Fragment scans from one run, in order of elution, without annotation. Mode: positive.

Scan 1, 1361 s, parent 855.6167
339.3260:2;676.9459:1;855.6161:100

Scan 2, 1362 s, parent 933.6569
309.2800:1;595.3289:1;863.6025:1;933.6541:100

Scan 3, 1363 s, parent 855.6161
339.3242:1;855.6164:100

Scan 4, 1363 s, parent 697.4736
62.9815:3;104.0084:2;116.0078:1;120.0033:6;284.1968:2;285.1815:2;309.2794:4;312.2281:4
427.2545:3;457.2658:2;665.4534:1;667.4617:23;668.4661:10;669.4669:1;695.4531:2;695.9579:2
697.4724:100

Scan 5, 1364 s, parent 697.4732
62.9813:1;104.0085:1;116.0082:1;120.0033:7;284.1959:2;285.1801:2;309.2794:4;312.2276:4
321.2434:2;427.2555:4;457.2651:2;667.4633:27;668.4662:11;669.4681:1;694.9583:1;695.4537:2
695.9563:1;697.4740:100

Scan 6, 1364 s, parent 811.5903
809.5208:2;810.0314:2;811.5894:100

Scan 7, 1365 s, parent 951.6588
639.3549:1;949.6265:2;949.7153:1;951.6585:100

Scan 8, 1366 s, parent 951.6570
639.3564:1;640.3586:1;949.6258:1;949.7130:1;951.6580:100

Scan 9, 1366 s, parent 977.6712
309.2800:1;639.3570:1;683.4692:1;755.4913:1;907.6341:1;977.6824:100

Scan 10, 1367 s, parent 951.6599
639.3546:1;640.3594:1;949.6444:1;951.6582:100

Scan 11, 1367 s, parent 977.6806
309.2797:1;639.3577:1;755.4883:1;977.6829:100

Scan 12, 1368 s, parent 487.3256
486.3534:2;487.3242:100;487.3608:20

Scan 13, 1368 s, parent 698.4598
62.9814:2;104.0077:1;116.0083:2;120.0034:10;150.0149:1;284.1959:3;285.1800:3;286.1838:1
309.2798:4;312.2271:9;313.2307:2;321.2450:1;326.2437:3;383.2652:2;427.2550:9;428.2570:2
667.4623:10;668.4650:4;696.4724:2;698.4603:100

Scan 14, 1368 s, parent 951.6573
639.3561:2;640.3599:1;949.6349:1;951.6589:100

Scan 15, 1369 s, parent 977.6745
309.2798:1;639.3589:1;977.6830:100

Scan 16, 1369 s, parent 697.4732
120.0034:9;309.2804:6;312.2272:4;427.2555:4;457.2667:2;667.4633:23;668.4659:12;669.4692:2
694.9603:4;695.4573:4;695.9645:2;697.4742:100

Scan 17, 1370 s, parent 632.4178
277.2161:1;309.2798:1;321.2436:1;630.4171:2;630.5010:2;630.9136:2;632.4186:100

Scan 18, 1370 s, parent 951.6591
639.3552:2;640.3599:1;949.6356:1;949.7177:1;951.6594:100

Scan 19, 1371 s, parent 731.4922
325.2726:2;664.4545:11;665.4586:5;698.4543:3;698.9594:3;699.4640:4;699.9664:4;728.9626:3
729.4758:16;729.9760:15;731.4914:100

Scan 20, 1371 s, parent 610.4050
607.9107:3;608.4017:3;608.8956:2;610.4053:100

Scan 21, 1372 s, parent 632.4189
629.9265:1;630.4158:2;630.4997:4;630.9141:2;632.4186:100

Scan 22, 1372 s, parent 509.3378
508.3662:2;508.8662:2;509.3372:100

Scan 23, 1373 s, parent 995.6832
283.2632:2;683.3827:2;993.6419:1;995.6863:100

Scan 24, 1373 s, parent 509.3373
508.3615:1;509.3374:100

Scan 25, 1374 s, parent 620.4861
334.2355:3;348.2522:6;618.4229:2;618.4698:3;618.9332:2;620.4855:100

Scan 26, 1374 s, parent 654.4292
106.0508:2;145.0615:1;251.2375:1;277.2177:1;308.2592:8;309.2634:1;309.2803:1;326.2694:1
395.2921:2;413.3016:2;635.4976:1;651.9371:1;652.4307:2;654.4324:100

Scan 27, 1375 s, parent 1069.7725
771.5224:2;772.5242:1;787.5167:2;788.5215:1;1067.7567:23;1069.7721:100

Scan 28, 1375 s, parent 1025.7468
727.4960:2;743.4887:1;799.5103:1;1022.7039:2;1023.7265:24;1025.7449:100

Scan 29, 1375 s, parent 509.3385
339.3262:1;509.3370:100

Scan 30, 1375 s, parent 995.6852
283.2633:2;307.2620:1;683.3815:2;993.7378:1;995.6840:100

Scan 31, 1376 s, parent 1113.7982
815.5487:4;816.5519:2;831.5432:4;832.5454:2;1111.7811:27;1113.7968:100

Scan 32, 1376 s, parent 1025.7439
727.4971:1;1022.7081:2;1023.7294:35;1025.7451:100

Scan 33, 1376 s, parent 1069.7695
771.5211:3;787.5176:2;1067.7567:37;1069.7723:100

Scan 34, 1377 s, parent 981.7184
979.7052:31;981.7210:100

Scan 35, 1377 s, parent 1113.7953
815.5492:3;816.5516:2;831.5430:4;832.5458:2;1111.7838:38;1113.7979:100

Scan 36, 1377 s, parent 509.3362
508.3654:7;508.8662:3;509.3374:100

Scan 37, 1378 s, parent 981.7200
979.7059:40;981.7206:100

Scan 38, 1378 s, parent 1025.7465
727.4982:2;1022.7043:1;1023.7313:47;1025.7466:100

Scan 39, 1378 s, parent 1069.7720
771.5230:3;787.5170:2;1067.7570:46;1069.7720:100

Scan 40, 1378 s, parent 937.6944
935.6788:35;937.6933:100

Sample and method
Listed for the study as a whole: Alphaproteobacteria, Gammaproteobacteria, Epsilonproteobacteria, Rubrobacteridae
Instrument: maXis
Material: bacterial cells
Method: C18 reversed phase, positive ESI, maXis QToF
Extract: acetone extract of biomass
Dataset: A metabolomics toolbox to assess and compare the metabolic potential of unexplored recalcitrant bacteria
